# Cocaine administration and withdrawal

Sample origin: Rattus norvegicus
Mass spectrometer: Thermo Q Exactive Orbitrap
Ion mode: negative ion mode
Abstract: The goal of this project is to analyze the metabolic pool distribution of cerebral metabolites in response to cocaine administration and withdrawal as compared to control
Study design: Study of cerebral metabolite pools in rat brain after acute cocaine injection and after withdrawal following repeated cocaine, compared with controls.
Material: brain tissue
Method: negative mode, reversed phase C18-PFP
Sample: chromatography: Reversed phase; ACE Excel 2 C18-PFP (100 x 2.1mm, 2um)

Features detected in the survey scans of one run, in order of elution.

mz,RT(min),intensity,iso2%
318.1,0.66,1.4e5,-
401.0,0.66,1.1e5,-
304.0,0.66,7.7e4,-
311.0,0.66,6.8e4,-
282.9,0.66,5.1e4,-
431.8,0.66,4.1e4,-
400.1,0.66,4.0e4,-
179.0,0.66,2.4e6,2
325.1,0.66,2.3e5,-
332.2,0.66,1.8e5,-
161.0,0.66,1.8e5,-
118.0,0.66,1.8e5,-
372.2,0.66,1.2e5,-
305.1,0.66,1.1e5,-
286.1,0.66,8.3e4,-
268.0,0.66,7.7e4,-
298.0,0.66,7.6e4,-
380.9,0.66,5.8e4,-
436.1,0.66,5.8e4,-
269.1,0.66,4.8e4,-
263.0,0.66,4.4e4,-
285.0,0.66,4.3e4,-
252.0,0.66,4.1e4,-
395.0,0.66,4.0e4,-
270.0,0.66,3.9e4,-
186.1,0.67,8.6e5,4
366.0,0.67,4.6e5,10
358.9,0.67,3.3e5,-
89.0,0.67,3.2e5,-
185.1,0.67,2.9e5,-
373.1,0.67,2.1e5,-
119.1,0.67,1.9e5,-
101.0,0.67,1.3e5,-
113.0,0.67,1.2e5,-
365.3,0.67,1.2e5,-
184.1,0.67,1.1e5,-
117.0,0.67,8.9e4,-
404.1,0.67,8.0e4,22
278.9,0.67,7.4e4,-
260.9,0.67,6.9e4,-
143.0,0.67,6.6e4,-
93.1,0.67,6.6e4,-
225.0,0.67,6.4e4,-
403.0,0.67,6.0e4,-
105.1,0.67,5.8e4,-
232.1,0.67,5.5e4,-
411.0,0.67,4.8e4,-
343.1,0.67,4.5e4,-
222.1,0.67,4.4e4,-
218.9,0.67,4.2e4,-
123.1,0.67,4.1e4,-
164.1,0.68,3.9e5,-
344.1,0.68,3.4e5,16
351.1,0.68,2.1e5,22
87.0,0.68,1.8e5,-
396.9,0.68,9.0e4,-
125.0,0.68,4.1e4,-
128.0,0.69,3.2e5,-
308.1,0.69,1.6e5,-
385.0,0.69,1.6e5,-
315.0,0.69,1.2e5,-
376.2,0.69,7.8e4,-
347.0,0.69,7.8e4,-
354.1,0.69,6.4e4,-
349.1,0.69,1.4e5,-
251.0,0.69,4.8e4,-
584.8,0.69,4.6e4,-
363.0,0.69,4.4e4,-
167.0,0.70,4.6e6,1
173.1,0.70,2.2e5,-
357.1,0.70,1.9e5,-
547.0,0.70,7.2e4,-
714.7,0.70,6.5e4,-
904.7,0.70,4.2e4,-
335.0,0.70,1.5e6,-
387.9,0.70,9.3e4,-
888.9,0.70,5.5e4,-
524.7,0.70,5.1e4,-
509.0,0.71,4.0e5,-
154.1,0.71,2.6e5,2
515.1,0.71,1.4e5,-
221.1,0.71,5.1e4,-
91.0,0.72,2.0e6,-
341.0,0.72,5.3e5,-
135.0,0.72,2.9e5,4
682.9,0.72,2.0e5,8
496.1,0.72,9.7e4,-
183.1,0.72,4.2e4,-
114.0,0.73,2.5e5,-
561.9,0.73,8.1e4,-
386.9,0.73,7.4e4,-
166.0,0.74,2.1e5,-
220.0,0.74,4.6e4,-
845.0,0.74,4.1e4,13
158.1,0.75,8.5e4,-
375.1,0.75,7.0e4,-
253.1,0.78,7.2e5,5
507.0,0.78,5.9e4,-
427.0,0.79,5.4e4,-
677.1,0.80,1.3e5,10
503.1,0.81,1.8e6,4
341.0,0.81,8.6e4,-
549.0,0.81,6.6e4,10
256.1,0.81,5.0e4,-
389.1,0.81,1.1e5,-
266.1,0.83,1.0e5,3
222.1,0.84,4.1e4,8
116.1,0.84,2.3e5,1
665.0,0.85,7.0e5,8
179.0,0.85,1.4e5,-
304.0,0.86,1.3e5,7
151.0,0.87,2.0e5,-
235.1,0.87,6.9e4,-
817.0,0.87,5.3e4,13
382.1,0.87,4.4e4,-
415.2,0.90,1.3e5,5
862.1,0.92,1.5e5,12
196.0,0.93,4.9e5,2
393.0,0.93,1.1e5,5
283.1,0.95,1.2e5,5
201.1,0.95,6.2e4,-
181.0,0.99,1.6e5,-
363.0,0.99,4.2e4,-
191.9,0.99,2.4e5,2
148.1,0.99,8.3e4,-
827.1,1.01,9.5e5,11
151.0,1.03,5.9e5,5
979.0,1.03,1.3e5,19
405.1,1.03,4.9e4,13
357.1,1.05,5.9e4,14
183.0,1.07,4.2e4,-
122.0,1.08,6.3e4,-
989.1,1.17,1.1e6,14
135.0,1.18,8.0e4,-
180.0,1.19,1.1e5,-
168.0,1.19,6.3e4,-
223.0,1.25,3.7e5,2
446.9,1.25,5.8e4,5
206.0,1.25,4.8e4,-
242.0,1.25,6.0e4,-
236.1,1.33,9.7e4,-
130.0,1.33,2.7e5,1
385.2,1.33,5.8e4,5
737.4,1.34,9.4e4,-
344.1,1.34,4.8e4,-
818.9,1.35,1.6e5,-
278.1,1.35,1.6e5,4
557.0,1.35,8.0e4,7
818.3,1.36,2.4e5,-
266.1,1.36,5.6e4,4
899.4,1.37,4.1e5,-
318.0,1.37,1.8e5,9
980.5,1.37,2.9e5,12
981.0,1.38,1.6e5,-
980.2,1.38,1.2e5,27
438.0,1.38,6.5e4,12
521.9,1.38,5.3e4,-
243.0,1.39,1.2e6,1
486.9,1.39,5.5e5,5
111.0,1.39,4.4e5,-
133.0,1.39,7.7e5,-
377.1,1.39,6.9e4,-
463.8,1.39,5.1e4,-
281.1,1.39,4.0e4,-
130.0,1.40,4.6e5,-
220.1,1.40,9.6e4,3
393.1,1.40,8.8e4,10
461.9,1.41,6.4e4,-
218.1,1.42,1.2e6,-
437.0,1.42,2.8e5,4
232.0,1.44,7.3e4,7
257.1,1.44,6.0e4,-
826.2,1.44,5.3e4,-
204.0,1.44,7.8e4,9
384.1,1.45,6.5e4,-
247.1,1.46,1.3e5,6
243.2,1.47,4.5e4,-
443.2,1.48,2.2e5,7
283.1,1.49,1.6e5,7
314.2,1.49,6.5e4,-
405.1,1.52,2.9e5,3
811.0,1.52,6.0e4,-
673.1,1.53,1.6e5,7
275.1,1.54,2.2e5,3
135.0,1.54,4.1e4,-
267.1,1.54,3.3e6,2
535.0,1.54,5.7e5,6
802.8,1.54,3.9e5,9
208.1,1.54,6.6e4,4
542.8,1.54,4.6e4,-
697.0,1.55,9.1e4,6
429.2,1.56,2.0e5,4
859.0,1.56,4.4e4,-
283.1,1.57,1.4e5,-
380.2,1.57,1.4e5,5
259.2,1.58,4.9e4,4
282.1,1.59,1.0e6,-
412.1,1.59,1.0e5,9
565.0,1.59,9.7e4,-
203.0,1.59,6.8e4,15
284.1,1.59,5.0e4,-
251.1,1.61,7.4e4,-
344.1,1.64,5.2e4,-
157.1,1.64,5.9e4,-
437.2,1.65,4.9e4,6
250.2,1.67,4.4e4,-
400.1,1.68,4.1e4,-
369.1,1.69,6.5e4,-
238.1,1.70,2.0e5,2
267.1,1.75,2.5e5,8
416.2,1.75,8.4e4,9
279.1,1.75,6.9e4,-
535.0,1.75,6.8e4,19
426.2,1.76,5.5e4,-
369.2,1.78,7.7e4,-
585.1,1.78,5.2e5,6
292.1,1.78,4.8e5,2
207.1,1.78,4.4e4,-
607.2,1.78,4.1e4,-
395.1,1.80,9.1e4,9
890.2,1.80,5.3e4,-
233.0,1.82,7.7e5,6
296.1,1.83,8.7e4,-
352.1,1.85,1.2e5,9
272.0,1.86,5.2e4,-
411.2,1.87,5.8e4,-
453.3,1.88,1.1e5,5
499.2,1.88,7.7e4,13
172.1,1.89,1.2e6,1
171.2,1.89,8.3e4,-
345.1,1.89,5.2e4,-
215.1,1.89,4.5e4,-
245.1,1.90,4.6e4,-
311.1,1.91,5.2e4,9
549.2,1.92,4.1e4,-
164.0,1.92,6.7e5,1
368.2,1.93,5.6e4,-
274.0,1.94,3.9e5,6
217.0,1.95,1.5e5,7
434.1,1.95,4.2e4,-
222.0,1.96,3.6e5,2
178.1,1.96,7.1e4,6
194.0,1.99,5.2e4,-
680.3,1.99,5.2e4,13
345.1,2.01,8.9e4,9
313.1,2.02,8.6e4,8
173.0,2.03,5.7e4,-
235.1,2.04,7.5e4,-
258.0,2.05,2.8e5,6
518.2,2.05,3.6e5,5
777.0,2.05,1.0e5,-
337.1,2.05,6.8e4,7
680.3,2.07,4.1e4,-
144.1,2.09,4.1e4,-
188.0,2.10,2.9e5,1
326.1,2.10,1.8e5,8
363.2,2.10,1.4e5,-
515.0,2.10,7.4e4,-
683.0,2.12,8.1e4,16
518.2,2.12,7.9e4,-
875.0,2.13,9.1e4,16
743.8,2.13,4.7e4,11
356.2,2.14,2.4e6,3
713.9,2.14,4.5e5,5
712.1,2.14,1.1e5,-
353.2,2.14,8.4e4,-
943.8,2.14,4.3e4,29
751.9,2.14,4.0e4,-
208.2,2.14,2.8e6,2
564.9,2.14,6.7e5,8
722.0,2.14,2.1e5,12
564.0,2.14,1.4e5,-
194.1,2.14,4.3e4,-
417.1,2.15,5.5e5,8
207.3,2.15,3.4e5,-
416.2,2.15,2.0e5,-
574.9,2.15,5.6e4,-
395.3,2.15,5.1e4,6
608.2,2.15,4.5e4,-
365.1,2.16,4.7e5,4
411.3,2.16,6.1e4,-
412.1,2.16,2.6e5,8
549.1,2.16,4.6e4,-
203.1,2.17,2.4e6,1
407.0,2.17,8.4e5,3
544.1,2.17,2.1e5,7
272.1,2.17,1.7e5,4
427.2,2.17,9.6e4,-
429.2,2.17,8.4e4,7
633.3,2.17,7.5e4,-
839.1,2.17,4.8e4,21
241.1,2.18,5.6e4,8
222.1,2.18,4.1e4,-
258.1,2.19,4.8e4,23
356.1,2.22,2.4e5,-
712.9,2.22,5.1e4,-
249.1,2.26,2.8e5,-
499.1,2.26,6.9e4,11
176.0,2.27,8.3e4,-
423.1,2.28,4.0e4,23
194.0,2.29,5.2e5,1
388.9,2.29,4.0e4,-
122.0,2.36,4.6e4,-
389.2,2.38,1.6e5,8
269.1,2.39,5.9e4,8
354.2,2.39,5.0e4,-
260.1,2.42,4.4e4,-
231.1,2.43,1.3e5,-
446.2,2.47,4.2e4,10
380.1,2.50,1.9e5,4
351.1,2.50,4.6e4,14
221.1,2.54,3.9e4,7
225.2,2.55,5.0e4,-
309.1,2.58,1.3e5,7
486.1,2.58,4.1e4,15
414.1,2.59,1.2e5,6
389.2,2.63,9.5e5,9
801.1,2.63,6.5e4,-
194.1,2.64,1.1e5,-
795.8,2.64,4.2e4,27
422.1,2.69,8.4e4,-
424.1,2.69,5.8e4,9
446.2,2.72,2.6e5,8
222.7,2.72,4.0e4,-
414.1,2.72,1.0e6,4
828.9,2.72,2.2e5,12
187.0,2.73,9.1e4,6
851.1,2.73,4.9e4,-
335.2,2.74,5.7e4,10
378.1,2.75,5.0e4,-
400.2,2.76,6.9e4,9
265.1,2.81,8.1e4,-
263.1,2.82,4.1e4,-
337.2,2.86,1.2e5,9
350.1,2.87,4.7e4,11
198.0,2.88,4.7e6,-
200.1,2.88,1.4e6,2
396.8,2.88,1.1e6,-
398.9,2.88,6.4e5,23
820.9,2.88,1.2e5,-
419.1,2.88,1.1e5,-
818.9,2.88,8.7e4,-
421.1,2.88,6.4e4,-
336.0,2.88,6.1e4,-
823.0,2.88,5.9e4,21
620.2,2.88,5.7e4,-
471.1,2.89,2.0e5,9
319.1,2.89,6.1e4,-
427.2,2.90,7.0e4,-
302.2,2.90,5.5e4,7
444.0,2.91,4.9e4,-
537.0,2.92,8.7e4,15
245.1,2.92,5.2e5,2
491.0,2.92,9.6e4,4
898.0,2.92,7.9e4,-
607.9,2.92,6.4e4,-
360.1,2.93,6.1e5,-
720.9,2.93,2.6e5,-
723.0,2.93,2.1e5,19
362.1,2.93,2.0e5,3
606.9,2.93,4.4e4,-
745.2,2.93,4.1e4,-
743.2,2.94,5.5e4,-
735.9,2.98,7.7e4,-
255.1,2.99,6.8e5,2
751.0,2.99,2.7e5,18
375.2,2.99,4.3e4,-
750.4,3.00,4.5e4,-
528.3,3.01,1.2e5,-
726.0,3.01,8.6e4,12
350.1,3.02,2.1e5,8
471.2,3.02,8.6e4,7
530.9,3.06,4.7e5,15
265.1,3.07,1.6e6,6
530.3,3.07,4.2e4,-
293.1,3.08,2.8e5,7
226.0,3.11,1.1e5,-
228.1,3.11,4.1e4,-
242.0,3.12,9.6e5,-
244.0,3.12,9.0e5,1
486.8,3.12,3.0e5,-
484.8,3.12,1.7e5,-
488.8,3.12,1.3e5,6
509.0,3.12,8.1e4,-
507.0,3.12,4.9e4,-
511.0,3.12,4.8e4,10
528.2,3.13,2.5e5,7
409.3,3.26,5.3e4,9
337.1,3.27,1.8e5,4
460.2,3.38,4.3e4,-
431.2,3.39,4.4e4,11
783.2,3.44,5.6e4,-
895.6,3.46,8.7e4,-
895.0,3.46,6.6e4,-
329.2,3.49,4.4e4,7
451.4,3.60,1.8e5,5
513.1,3.60,1.3e5,5
915.8,3.67,5.0e4,-
257.2,3.74,4.3e4,4
997.8,3.75,4.1e4,14
